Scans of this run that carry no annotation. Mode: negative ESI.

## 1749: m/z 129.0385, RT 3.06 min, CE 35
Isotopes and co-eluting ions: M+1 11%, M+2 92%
#m/z, intensity [%]
57.0341, 53.4
69.0418, 39.7
73.0769, 40.6
76.0116, 38.7
76.0145, 38.4
129.0381, 100.0

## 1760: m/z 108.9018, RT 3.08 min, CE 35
#m/z, intensity [%]
57.7963, 63.5
79.1745, 61.2
82.6692, 58.1
84.5948, 60.7
87.8652, 61.1
108.9016, 100.0

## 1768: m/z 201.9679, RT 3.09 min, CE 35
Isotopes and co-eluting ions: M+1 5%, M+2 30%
#m/z, intensity [%]
56.7389, 50.2
59.6441, 61.5
60.2745, 55.1
65.5883, 50.9
70.2429, 47.7
73.4979, 58.2
76.7664, 51.8
83.5825, 54.1
90.5354, 58.8
103.6318, 51.0
107.2805, 46.2
111.8922, 47.9
128.0347, 100.0
155.1127, 61.5
191.5618, 54.4

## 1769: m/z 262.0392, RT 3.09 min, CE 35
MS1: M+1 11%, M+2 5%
#m/z, intensity [%]
61.9880, 18.0
63.9134, 15.6
65.9031, 15.8
85.9683, 14.0
87.0084, 100.0
107.9927, 16.7
110.8985, 31.4
149.9962, 23.7
150.0118, 17.3
206.8347, 17.5

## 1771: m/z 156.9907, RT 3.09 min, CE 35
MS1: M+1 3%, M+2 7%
#m/z, intensity [%]
59.0135, 100.0

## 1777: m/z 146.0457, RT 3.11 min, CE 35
#m/z, intensity [%]
52.2758, 92.0
63.1139, 100.0
68.3722, 81.1
83.7036, 94.3
102.5364, 92.6
108.6994, 87.0
111.8032, 96.3
114.1926, 95.5
124.7845, 85.4
127.6201, 95.7

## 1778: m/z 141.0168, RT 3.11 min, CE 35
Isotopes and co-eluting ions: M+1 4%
#m/z, intensity [%]
59.0135, 100.0

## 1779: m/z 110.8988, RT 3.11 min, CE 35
#m/z, intensity [%]
53.2419, 17.9
53.8913, 16.7
55.0951, 21.3
67.0298, 100.0
79.3070, 19.8
85.6969, 19.5
106.6505, 23.9

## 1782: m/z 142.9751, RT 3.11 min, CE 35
#m/z, intensity [%]
59.0135, 100.0

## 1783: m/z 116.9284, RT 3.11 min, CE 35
#m/z, intensity [%]
59.0135, 31.2
73.0289, 16.7
84.0491, 6.4
99.9254, 100.0
116.9281, 80.1

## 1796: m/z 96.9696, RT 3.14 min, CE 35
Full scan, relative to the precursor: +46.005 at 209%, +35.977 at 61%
#m/z, intensity [%]
56.9168, 13.9
58.9765, 14.1
60.9928, 100.0
87.0702, 17.7

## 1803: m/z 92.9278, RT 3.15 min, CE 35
#m/z, intensity [%]
53.9013, 29.2
59.0134, 57.9
64.0063, 48.9
65.0140, 100.0

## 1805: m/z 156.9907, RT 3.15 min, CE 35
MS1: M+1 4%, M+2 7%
#m/z, intensity [%]
59.0135, 100.0

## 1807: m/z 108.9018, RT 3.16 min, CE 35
#m/z, intensity [%]
62.0840, 100.0
68.9392, 80.7
71.9113, 81.5

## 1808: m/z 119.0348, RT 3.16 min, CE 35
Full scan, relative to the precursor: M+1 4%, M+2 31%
#m/z, intensity [%]
59.0135, 100.0

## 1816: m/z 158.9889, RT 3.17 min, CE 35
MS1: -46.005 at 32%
#m/z, intensity [%]
59.0135, 100.0
60.0168, 4.4
61.0177, 4.1

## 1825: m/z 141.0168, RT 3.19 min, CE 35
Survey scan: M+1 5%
#m/z, intensity [%]
59.0135, 100.0

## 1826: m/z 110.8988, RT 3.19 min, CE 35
#m/z, intensity [%]
64.4287, 19.3
67.0299, 100.0
70.4001, 25.2
93.0991, 21.7

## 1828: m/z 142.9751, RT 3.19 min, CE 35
#m/z, intensity [%]
59.0135, 100.0

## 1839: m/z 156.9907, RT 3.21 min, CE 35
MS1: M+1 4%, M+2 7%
#m/z, intensity [%]
59.0135, 100.0

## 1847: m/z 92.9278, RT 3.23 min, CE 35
#m/z, intensity [%]
59.0134, 100.0
59.9056, 53.3
60.0339, 54.3
63.0316, 58.2
65.9982, 73.2

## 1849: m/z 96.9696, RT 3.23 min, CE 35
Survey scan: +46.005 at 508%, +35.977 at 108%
#m/z, intensity [%]
50.9273, 36.0
51.1268, 40.9
60.9926, 100.0
75.4676, 37.9
83.1058, 39.1

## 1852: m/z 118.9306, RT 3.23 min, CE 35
#m/z, intensity [%]
59.0135, 100.0

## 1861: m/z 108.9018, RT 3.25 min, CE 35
#m/z, intensity [%]
54.8204, 90.5
55.6781, 89.5
56.7499, 87.3
69.3461, 82.6
70.4403, 97.3
80.1416, 100.0
85.8044, 98.6

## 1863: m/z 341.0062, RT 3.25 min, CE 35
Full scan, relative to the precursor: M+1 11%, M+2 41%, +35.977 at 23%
#m/z, intensity [%]
135.0308, 100.0
267.0731, 74.8

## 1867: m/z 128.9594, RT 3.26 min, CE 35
#m/z, intensity [%]
60.3689, 86.9
70.7824, 100.0
76.5201, 94.4
95.6027, 80.9
110.9786, 84.2

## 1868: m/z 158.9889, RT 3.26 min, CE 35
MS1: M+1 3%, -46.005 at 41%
#m/z, intensity [%]
59.0135, 100.0

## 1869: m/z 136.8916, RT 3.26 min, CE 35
#m/z, intensity [%]
75.8956, 14.3
93.0342, 32.7
99.9253, 44.7
136.8913, 100.0

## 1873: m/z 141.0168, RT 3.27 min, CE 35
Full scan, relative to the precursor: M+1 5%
#m/z, intensity [%]
59.0135, 100.0

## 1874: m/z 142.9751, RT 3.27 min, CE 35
#m/z, intensity [%]
59.0135, 100.0

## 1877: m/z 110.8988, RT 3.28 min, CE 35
#m/z, intensity [%]
67.0296, 100.0
69.0151, 66.7
88.0874, 68.5
88.0936, 64.8

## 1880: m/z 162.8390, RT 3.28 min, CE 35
#m/z, intensity [%]
61.9878, 47.2
68.6326, 15.8
71.4265, 18.0
89.1320, 19.8
127.1309, 17.3
162.8383, 100.0

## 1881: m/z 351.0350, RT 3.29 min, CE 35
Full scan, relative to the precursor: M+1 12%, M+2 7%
#m/z, intensity [%]
135.0308, 100.0
267.0732, 86.3

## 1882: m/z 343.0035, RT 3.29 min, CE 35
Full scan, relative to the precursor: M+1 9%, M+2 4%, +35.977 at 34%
#m/z, intensity [%]
135.0308, 100.0
267.0731, 78.9
283.2642, 11.6

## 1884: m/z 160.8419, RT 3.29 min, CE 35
#m/z, intensity [%]
59.0134, 35.1
61.9880, 22.4
69.0034, 20.8
101.0599, 21.0
149.0143, 20.8
160.8413, 100.0

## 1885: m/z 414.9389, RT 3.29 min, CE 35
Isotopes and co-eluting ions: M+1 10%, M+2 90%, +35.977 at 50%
#m/z, intensity [%]
108.9014, 13.9
135.0307, 63.2
267.0731, 100.0
317.0105, 4.1
330.9069, 4.6
341.0066, 10.1

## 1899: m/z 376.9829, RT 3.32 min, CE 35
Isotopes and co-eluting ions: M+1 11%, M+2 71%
#m/z, intensity [%]
108.9016, 100.0
135.0306, 10.6
267.0731, 22.3

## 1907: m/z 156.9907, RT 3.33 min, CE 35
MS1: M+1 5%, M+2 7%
#m/z, intensity [%]
59.0135, 100.0

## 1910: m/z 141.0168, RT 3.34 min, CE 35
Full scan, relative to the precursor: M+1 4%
#m/z, intensity [%]
59.0135, 100.0

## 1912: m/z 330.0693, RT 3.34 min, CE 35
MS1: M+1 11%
#m/z, intensity [%]
61.9880, 100.0

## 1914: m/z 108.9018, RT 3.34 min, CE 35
#m/z, intensity [%]
56.0522, 90.0
61.4874, 87.0
63.4983, 100.0

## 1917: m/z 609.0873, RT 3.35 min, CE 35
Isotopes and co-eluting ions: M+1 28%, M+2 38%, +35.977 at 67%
#m/z, intensity [%]
135.0309, 33.2
267.0731, 100.0
341.0052, 20.1

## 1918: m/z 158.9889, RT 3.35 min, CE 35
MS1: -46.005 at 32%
#m/z, intensity [%]
59.0135, 100.0
61.0176, 4.9
116.9280, 4.2

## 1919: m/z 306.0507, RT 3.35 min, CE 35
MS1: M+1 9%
#m/z, intensity [%]
61.9879, 7.5
135.0308, 100.0
136.0278, 17.5
136.0340, 59.6
211.1489, 4.1
267.0729, 22.9
268.0766, 92.9

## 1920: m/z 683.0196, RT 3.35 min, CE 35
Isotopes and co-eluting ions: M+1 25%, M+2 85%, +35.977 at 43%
#m/z, intensity [%]
108.9013, 6.3
135.0308, 29.7
267.0731, 100.0
341.0052, 21.1
414.9388, 6.0
573.1094, 5.9

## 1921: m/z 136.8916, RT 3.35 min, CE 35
#m/z, intensity [%]
93.0341, 23.4
93.0455, 13.6
99.9254, 30.6
136.8913, 100.0

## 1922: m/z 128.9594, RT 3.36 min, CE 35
#m/z, intensity [%]
68.8137, 74.8
72.2494, 70.6
80.0968, 100.0
89.3012, 89.2
91.5700, 74.1
109.4698, 77.8
117.3253, 80.3
119.1602, 73.9

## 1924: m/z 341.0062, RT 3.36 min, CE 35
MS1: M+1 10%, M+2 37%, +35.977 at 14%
#m/z, intensity [%]
135.0308, 100.0
267.0731, 88.2

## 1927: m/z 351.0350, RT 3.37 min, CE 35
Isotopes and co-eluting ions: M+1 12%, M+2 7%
#m/z, intensity [%]
135.0308, 100.0
267.0731, 92.9

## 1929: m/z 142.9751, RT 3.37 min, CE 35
#m/z, intensity [%]
59.0135, 100.0

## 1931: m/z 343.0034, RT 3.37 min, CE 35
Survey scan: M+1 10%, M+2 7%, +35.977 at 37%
#m/z, intensity [%]
135.0308, 100.0
267.0732, 80.8
283.2641, 11.6

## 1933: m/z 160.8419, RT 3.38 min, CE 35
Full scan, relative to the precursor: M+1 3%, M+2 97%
#m/z, intensity [%]
56.0508, 10.1
59.0134, 17.9
62.0177, 11.6
69.0459, 11.9
74.0243, 14.5
87.0083, 13.3
94.9328, 13.2
117.0782, 13.1
160.8418, 100.0

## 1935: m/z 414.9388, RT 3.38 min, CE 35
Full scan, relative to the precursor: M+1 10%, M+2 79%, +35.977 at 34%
#m/z, intensity [%]
108.9015, 18.9
135.0307, 71.7
162.9425, 4.1
267.0731, 100.0
341.0055, 8.5

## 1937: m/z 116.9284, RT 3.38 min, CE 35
#m/z, intensity [%]
59.0133, 50.1
73.0291, 34.1
99.9254, 87.8
115.1495, 16.9
116.9280, 100.0

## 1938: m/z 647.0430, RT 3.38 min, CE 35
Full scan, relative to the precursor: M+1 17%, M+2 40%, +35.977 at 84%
#m/z, intensity [%]
108.9014, 5.7
110.8987, 38.1
135.0308, 31.5
267.0732, 100.0
341.0059, 18.3
343.0032, 6.3
573.1104, 9.5

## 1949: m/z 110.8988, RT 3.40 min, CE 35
#m/z, intensity [%]
52.3647, 100.0
66.7911, 85.4
85.7165, 85.8
100.6353, 85.8

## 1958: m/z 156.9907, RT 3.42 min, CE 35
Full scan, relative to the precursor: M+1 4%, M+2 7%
#m/z, intensity [%]
59.0135, 100.0

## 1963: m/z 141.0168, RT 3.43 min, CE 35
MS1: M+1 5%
#m/z, intensity [%]
59.0135, 100.0

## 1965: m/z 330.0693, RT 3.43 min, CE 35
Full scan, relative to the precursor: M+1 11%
#m/z, intensity [%]
61.9880, 100.0

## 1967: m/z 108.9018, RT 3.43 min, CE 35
#m/z, intensity [%]
54.7761, 100.0
56.2840, 82.8
63.2725, 85.7
67.6188, 84.6
69.1128, 79.9

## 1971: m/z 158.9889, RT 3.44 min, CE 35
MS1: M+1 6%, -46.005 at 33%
#m/z, intensity [%]
59.0135, 100.0

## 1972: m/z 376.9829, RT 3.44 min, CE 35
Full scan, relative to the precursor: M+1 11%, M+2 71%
#m/z, intensity [%]
108.9015, 100.0
135.0308, 11.6
267.0728, 23.8

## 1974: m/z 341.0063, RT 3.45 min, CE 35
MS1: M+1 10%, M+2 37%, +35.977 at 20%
#m/z, intensity [%]
135.0308, 100.0
267.0731, 75.8

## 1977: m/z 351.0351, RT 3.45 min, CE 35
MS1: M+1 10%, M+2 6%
#m/z, intensity [%]
135.0308, 100.0
267.0732, 83.3

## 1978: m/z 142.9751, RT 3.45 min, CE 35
#m/z, intensity [%]
59.0135, 100.0

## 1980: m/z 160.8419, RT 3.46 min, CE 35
#m/z, intensity [%]
59.0135, 27.1
69.9868, 17.2
70.0080, 15.1
87.0085, 20.9
111.1279, 17.0
160.8415, 100.0

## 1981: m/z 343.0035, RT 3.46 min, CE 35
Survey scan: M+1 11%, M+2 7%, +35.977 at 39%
#m/z, intensity [%]
135.0308, 100.0
267.0731, 76.3
283.2635, 13.0

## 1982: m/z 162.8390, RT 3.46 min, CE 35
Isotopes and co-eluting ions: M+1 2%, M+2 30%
#m/z, intensity [%]
61.9879, 21.1
63.0608, 16.9
88.0565, 15.5
162.8388, 100.0

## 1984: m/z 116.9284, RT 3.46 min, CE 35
#m/z, intensity [%]
59.0134, 30.2
73.0291, 21.1
99.9254, 100.0
116.9279, 60.3

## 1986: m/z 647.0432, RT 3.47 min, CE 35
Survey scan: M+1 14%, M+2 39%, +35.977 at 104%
#m/z, intensity [%]
110.8986, 36.0
135.0308, 33.2
267.0731, 100.0
341.0057, 19.9
343.0027, 5.0
573.1085, 10.5

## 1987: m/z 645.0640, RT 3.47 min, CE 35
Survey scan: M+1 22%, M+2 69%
#m/z, intensity [%]
108.9016, 100.0
135.0305, 14.3
267.0732, 67.3
341.0054, 42.4
573.1076, 5.4

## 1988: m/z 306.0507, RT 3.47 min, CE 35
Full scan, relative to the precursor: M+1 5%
#m/z, intensity [%]
61.9880, 6.1
75.9740, 4.8
94.9329, 4.7
124.8937, 5.1
135.0308, 100.0
136.0277, 24.5
136.0340, 59.8
167.8081, 5.5
267.0732, 23.6
268.0768, 97.3
298.9819, 5.3

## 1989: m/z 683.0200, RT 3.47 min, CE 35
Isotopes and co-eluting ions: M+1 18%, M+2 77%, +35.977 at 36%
#m/z, intensity [%]
108.9013, 9.1
135.0309, 26.6
267.0731, 100.0
341.0055, 22.6
414.9376, 5.1

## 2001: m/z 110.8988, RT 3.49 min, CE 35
#m/z, intensity [%]
53.6479, 77.8
55.4492, 71.5
62.9762, 97.4
67.6814, 75.1
68.2130, 73.6
75.0489, 75.5
86.2377, 76.2
99.2909, 100.0
101.6003, 82.3
104.7501, 77.0
107.3669, 80.3

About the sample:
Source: Vibrio cholerae
Mass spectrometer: Thermo Fusion Orbitrap
Material: bacterial cells
Strain: N16961 background
Method: hilic neg
Run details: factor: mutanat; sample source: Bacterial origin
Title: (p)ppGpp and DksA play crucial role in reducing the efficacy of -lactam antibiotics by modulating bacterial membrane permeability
